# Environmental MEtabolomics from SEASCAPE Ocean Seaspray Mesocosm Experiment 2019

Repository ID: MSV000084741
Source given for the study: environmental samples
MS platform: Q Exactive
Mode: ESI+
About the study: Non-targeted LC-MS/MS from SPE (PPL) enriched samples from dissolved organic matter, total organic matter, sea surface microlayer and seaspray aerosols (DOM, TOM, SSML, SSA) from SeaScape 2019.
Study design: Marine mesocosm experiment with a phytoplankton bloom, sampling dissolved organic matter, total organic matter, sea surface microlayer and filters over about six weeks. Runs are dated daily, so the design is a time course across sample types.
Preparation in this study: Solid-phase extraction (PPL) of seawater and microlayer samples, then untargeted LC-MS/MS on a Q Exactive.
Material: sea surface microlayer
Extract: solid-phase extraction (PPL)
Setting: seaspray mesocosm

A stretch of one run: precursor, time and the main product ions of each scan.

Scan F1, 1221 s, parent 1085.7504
n ProductMz Relative
1 1085.7501 1000
2 559.4337 8
3 278.1603 8

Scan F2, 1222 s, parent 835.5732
n ProductMz Relative
1 835.5737 1000
2 793.5253 36
3 794.5302 14

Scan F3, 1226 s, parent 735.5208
n ProductMz Relative
1 735.5221 1000
2 329.9335 7

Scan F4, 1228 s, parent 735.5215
n ProductMz Relative
1 735.5219 1000

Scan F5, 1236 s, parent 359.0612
n ProductMz Relative
1 359.0606 1000
2 268.9778 860
3 286.9884 464
4 304.9991 247
5 288.9676 116
6 285.0092 103
7 283.0297 100
8 345.0095 68
9 303.1949 63
10 91.0536 58

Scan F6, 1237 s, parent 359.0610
n ProductMz Relative
1 359.0608 1000
2 268.9780 780
3 286.9885 451
4 304.9992 223
5 288.9677 104
6 285.0092 100
7 283.0300 99
8 345.0092 70
9 91.0537 55
10 303.0204 50

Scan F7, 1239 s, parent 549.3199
n ProductMz Relative
1 233.1532 1000
2 549.3201 776
3 234.1565 141

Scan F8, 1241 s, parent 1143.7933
n ProductMz Relative
1 1143.7943 1000
2 97.1271 25
3 1008.8954 19
4 388.0813 18
5 199.0489 18
6 764.9541 18
7 224.9420 18
8 495.2217 17
9 515.6096 17
10 243.1440 17

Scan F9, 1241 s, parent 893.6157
n ProductMz Relative
1 893.6167 1000
2 851.5557 28
3 852.5666 26
4 532.6588 17
5 391.2777 16
6 452.6695 16

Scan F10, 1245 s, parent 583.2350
n ProductMz Relative
1 152.0164 1000
2 505.4068 933
3 111.9847 900
4 480.1369 879
5 273.1705 826
6 459.7139 817
7 53.9851 815
8 150.9179 793

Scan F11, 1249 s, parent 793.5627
n ProductMz Relative
1 793.5621 1000

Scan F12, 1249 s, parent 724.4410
n ProductMz Relative
1 123.0800 1000
2 149.0706 815
3 271.1434 755
4 327.2055 108
5 357.1319 106
6 297.1229 89
7 233.1527 85
8 323.1132 85
9 591.3326 51
10 247.1312 46
